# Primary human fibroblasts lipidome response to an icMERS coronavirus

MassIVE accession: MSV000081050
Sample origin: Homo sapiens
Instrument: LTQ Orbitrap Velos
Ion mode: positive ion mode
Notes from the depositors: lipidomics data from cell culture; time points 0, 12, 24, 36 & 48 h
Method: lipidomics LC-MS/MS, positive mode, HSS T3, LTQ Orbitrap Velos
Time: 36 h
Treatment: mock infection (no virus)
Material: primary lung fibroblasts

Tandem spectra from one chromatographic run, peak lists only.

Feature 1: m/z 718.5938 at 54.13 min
184.0050 | 100
184.9899 | 11
575.6068 | 8
576.6229 | 15
577.5942 | 83
699.6313 | 3
700.6948 | 11

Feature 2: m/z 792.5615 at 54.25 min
184.0008 | 5
605.6594 | 15
606.6741 | 19
607.6516 | 100
651.6097 | 19
734.6562 | 4

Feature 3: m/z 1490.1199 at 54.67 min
732.7012 | 91
746.7388 | 13
758.7200 | 100
772.7214 | 14
915.7738 | 5
941.7737 | 6
1431.1871 | 5

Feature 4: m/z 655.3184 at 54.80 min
281.2434 | 97
340.0252 | 35
341.4176 | 4
599.4976 | 4
636.6812 | 9
637.6102 | 34
638.3682 | 100

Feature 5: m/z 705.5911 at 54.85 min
183.9906 | 93
184.9935 | 6
563.7676 | 10
564.6212 | 100
687.7264 | 5

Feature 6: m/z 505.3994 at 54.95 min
109.1009 | 83
137.1329 | 100
192.8790 | 55
193.1201 | 53
297.8580 | 53
380.7462 | 49
383.9341 | 67
386.8479 | 56
449.3549 | 89

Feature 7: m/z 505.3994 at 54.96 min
123.1248 | 4
137.1364 | 5
225.2367 | 3
251.2412 | 4
265.3203 | 3
266.3187 | 3
291.3138 | 4
319.3360 | 3
337.3051 | 3
347.4210 | 5
351.4290 | 4
361.2466 | 3
407.3554 | 6
416.0945 | 4
417.3160 | 4
439.5330 | 9
447.5355 | 12
449.4714 | 14
463.5193 | 5
469.6642 | 14
485.6520 | 3
487.4689 | 100
488.4426 | 39
497.1695 | 11

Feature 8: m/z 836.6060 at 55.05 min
183.9758 | 100
184.9701 | 20
186.0655 | 7
261.9681 | 5
651.7270 | 12
749.7523 | 3
754.6054 | 9
777.6627 | 4

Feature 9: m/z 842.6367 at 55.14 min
184.0492 | 6
656.7512 | 7
657.6756 | 100
701.6152 | 33
783.6070 | 9
784.7759 | 11

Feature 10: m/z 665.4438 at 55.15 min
96.9347 | 6
108.0474 | 5
109.1002 | 5
111.0317 | 6
127.0012 | 6
184.0732 | 100
185.0766 | 12
228.0197 | 6
243.0478 | 7
402.9216 | 5
419.9085 | 6
428.1461 | 6
496.2675 | 14
497.2685 | 9
504.7787 | 8
520.3782 | 5
535.6513 | 7
539.7618 | 7
557.3757 | 6
573.5214 | 7

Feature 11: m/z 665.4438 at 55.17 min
184.0668 | 29
229.1849 | 4
283.2632 | 4
336.2106 | 4
553.4568 | 5
602.8803 | 6
605.5151 | 4
607.0620 | 7
607.8834 | 11
609.4534 | 100
610.3447 | 6
629.9614 | 12
630.7634 | 26
646.8078 | 14
647.6556 | 75
648.6489 | 61
650.5265 | 3

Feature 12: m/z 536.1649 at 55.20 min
147.0658 | 10
149.0449 | 57
167.0555 | 9
221.0845 | 14
223.0638 | 12
225.0432 | 4
239.0952 | 5
281.0512 | 100
299.0619 | 91
326.9659 | 11
341.0179 | 16
344.9767 | 22
355.0702 | 4
359.0288 | 16
415.0371 | 59
503.1082 | 3

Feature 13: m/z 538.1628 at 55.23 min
281.1021 | 8
282.1048 | 5
283.1056 | 12
299.0525 | 3
301.1221 | 4
504.4937 | 5
505.2447 | 41
520.4243 | 11
521.2589 | 100

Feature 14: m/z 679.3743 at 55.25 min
305.2893 | 21
322.0077 | 44
323.3068 | 100
661.5984 | 16
662.3997 | 71

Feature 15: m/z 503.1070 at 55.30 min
147.0656 | 17
149.0448 | 100
167.0555 | 17
221.0844 | 23
239.0951 | 9
264.2686 | 5
281.0511 | 75
299.0618 | 66
326.9661 | 20
341.0177 | 18
344.9765 | 41
359.0286 | 19
415.0368 | 48

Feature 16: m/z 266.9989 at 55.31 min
223.9784 | 24
224.9787 | 100
248.9806 | 4

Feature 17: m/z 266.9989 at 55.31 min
113.0784 | 8
166.1769 | 21
168.1790 | 6
181.1728 | 5
193.1887 | 13
197.1794 | 27
211.2092 | 32
221.2655 | 24
231.0667 | 14
248.1736 | 16
249.2410 | 100
250.1069 | 3
259.1694 | 18
260.2917 | 7

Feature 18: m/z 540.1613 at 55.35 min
147.0657 | 12
149.0448 | 66
150.0439 | 17
151.0415 | 51
167.0555 | 11
169.0515 | 7
221.0839 | 8
223.0797 | 16
224.0645 | 5
225.0597 | 11
281.0513 | 28
282.0512 | 27
283.0482 | 100
284.0490 | 34
285.0456 | 41
299.0620 | 27
300.0619 | 28
301.0590 | 100
302.0591 | 36
303.0564 | 42
328.9615 | 8
329.9647 | 5
330.9608 | 9
343.0151 | 12
344.0139 | 9
345.0121 | 12
346.9734 | 18
347.9733 | 12
348.9729 | 19
361.0257 | 14
362.0240 | 7
363.0223 | 14
417.0346 | 29
418.0338 | 26
419.0327 | 88
507.1037 | 8

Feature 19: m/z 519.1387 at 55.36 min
147.0653 | 12
149.0448 | 70
167.0551 | 12
221.0843 | 19
223.0637 | 7
225.0420 | 5
239.0946 | 6
281.0511 | 100
299.0619 | 96
326.9656 | 15
341.0161 | 14
344.9766 | 32
355.0732 | 4
359.0294 | 12
415.0364 | 28

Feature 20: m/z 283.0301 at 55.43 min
89.0928 | 7
95.0985 | 7
112.1062 | 4
124.9693 | 5
137.0220 | 6
177.1909 | 10
184.2001 | 6
185.0400 | 4
195.2277 | 8
223.1175 | 10
236.2422 | 4
239.1762 | 8
247.2910 | 21
251.2586 | 6
263.9103 | 3
265.3069 | 100
266.2801 | 3
267.1271 | 8
268.0472 | 10
269.1901 | 9

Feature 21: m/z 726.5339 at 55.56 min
361.3094 | 19
362.3174 | 32
363.3591 | 15
364.3118 | 85
365.2760 | 100
366.2540 | 42
666.5753 | 6
667.5483 | 6
707.6493 | 20
708.6291 | 28

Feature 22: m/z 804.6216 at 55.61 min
183.9925 | 7
605.5920 | 23
619.6415 | 50
621.5987 | 10
663.6423 | 20
744.7336 | 3
745.5920 | 56
746.6744 | 100

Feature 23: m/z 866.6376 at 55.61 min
184.0734 | 100
681.5847 | 15
683.4020 | 12

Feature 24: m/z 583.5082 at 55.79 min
201.1209 | 4
203.1947 | 9
259.2166 | 4
261.2834 | 4
267.3063 | 5
269.2080 | 19
277.1986 | 7
279.2379 | 85
285.2339 | 14
287.2914 | 6
326.3930 | 5
327.3584 | 4
471.3463 | 7
491.5065 | 15
509.6109 | 9
525.5348 | 4
527.4224 | 100
539.5602 | 3
547.5882 | 6
564.5898 | 3
565.6146 | 55

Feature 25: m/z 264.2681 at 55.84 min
78.9871 | 3
81.1162 | 6
123.9223 | 15
132.1048 | 100
135.0932 | 6
142.0149 | 13
146.1456 | 6
177.1662 | 4
246.2666 | 39
247.3037 | 24

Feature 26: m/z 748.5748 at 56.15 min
184.0734 | 100
185.0769 | 25
186.0776 | 11
607.5027 | 4
705.4812 | 8

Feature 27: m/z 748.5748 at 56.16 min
183.9980 | 100
185.0023 | 24
185.9703 | 7
364.2661 | 13
385.2933 | 5
607.6202 | 4
624.5945 | 7
704.5957 | 5
705.5937 | 16
730.6617 | 3

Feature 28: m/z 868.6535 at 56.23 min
184.0295 | 5
490.5118 | 4
612.2902 | 3
683.6556 | 100
727.7000 | 6
808.6151 | 18
809.6730 | 13
810.6817 | 35

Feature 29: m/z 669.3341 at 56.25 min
277.2480 | 10
295.2558 | 95
339.9994 | 36
650.4781 | 5
652.2286 | 100

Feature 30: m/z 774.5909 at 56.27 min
184.0084 | 100
184.9839 | 21
185.9944 | 4
390.2735 | 3
632.6240 | 3
650.6150 | 6
730.5681 | 20
731.5769 | 10

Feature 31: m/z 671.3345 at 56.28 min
295.2809 | 42
296.3069 | 17
297.3040 | 24
340.1123 | 9
341.1352 | 6
342.0618 | 15
652.7923 | 3
654.2538 | 100

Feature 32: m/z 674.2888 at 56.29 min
97.1005 | 4
121.1006 | 7
219.2102 | 6
237.2205 | 4
266.2846 | 10
285.2401 | 4
311.2580 | 100
339.2917 | 5
339.3217 | 5
364.2611 | 15
674.2894 | 95

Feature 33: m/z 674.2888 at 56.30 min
311.3046 | 16
336.1612 | 2
364.3323 | 71
390.3918 | 2
392.3610 | 2
656.6536 | 18
657.6614 | 6
674.2953 | 100

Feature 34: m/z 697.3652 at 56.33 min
184.0363 | 3
185.0568 | 8
186.1109 | 5
441.4637 | 3
510.7251 | 5
523.6530 | 6
524.6880 | 5
551.7862 | 3
555.6114 | 4
565.6841 | 4
570.6918 | 9
571.6973 | 5
572.7757 | 26
573.7142 | 23
577.7293 | 13
599.7128 | 100
600.3520 | 3
637.6629 | 4
638.7314 | 6
641.7658 | 3
653.7754 | 16
654.6924 | 4
678.7639 | 6
679.7877 | 20
680.6096 | 16

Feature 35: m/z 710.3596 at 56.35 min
184.0801 | 11
185.1281 | 3
186.0401 | 4
350.3869 | 17
361.4097 | 4
385.4404 | 12
530.7703 | 6
563.6490 | 5
585.6066 | 100
586.6839 | 87
651.1919 | 3
652.6217 | 4
654.6050 | 4
665.6895 | 5
667.4343 | 12
691.8140 | 7
692.8585 | 18
693.6804 | 6

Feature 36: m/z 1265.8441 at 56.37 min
614.7748 | 8
627.5986 | 3
632.7202 | 9
634.7003 | 12
643.3650 | 8
650.5614 | 6
748.0423 | 5
796.0076 | 17
796.6503 | 6
800.8630 | 9
811.1349 | 13
811.8523 | 6
812.9833 | 5
908.0690 | 8
958.1305 | 26
958.9835 | 100
974.9505 | 9
1063.2968 | 13
1110.0244 | 10
1148.5612 | 5
1206.8397 | 3
1236.3987 | 7
1247.1393 | 11
1248.1917 | 31

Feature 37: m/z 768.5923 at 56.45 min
184.0251 | 100
627.5954 | 73
709.5765 | 12

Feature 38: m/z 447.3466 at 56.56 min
85.0720 | 23
99.0219 | 18
141.0591 | 78
148.9409 | 6
289.1037 | 100
307.1966 | 37
431.1507 | 3

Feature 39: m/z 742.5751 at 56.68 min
184.0013 | 100
502.4427 | 4
600.6863 | 6
601.6171 | 61
682.5065 | 41
683.6217 | 25
698.6254 | 14
699.6058 | 12

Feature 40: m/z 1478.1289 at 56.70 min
718.6810 | 100
732.7386 | 12
734.7388 | 8
744.7438 | 12
760.7247 | 70
774.8249 | 13
901.7632 | 4
943.7705 | 10
1419.3164 | 6
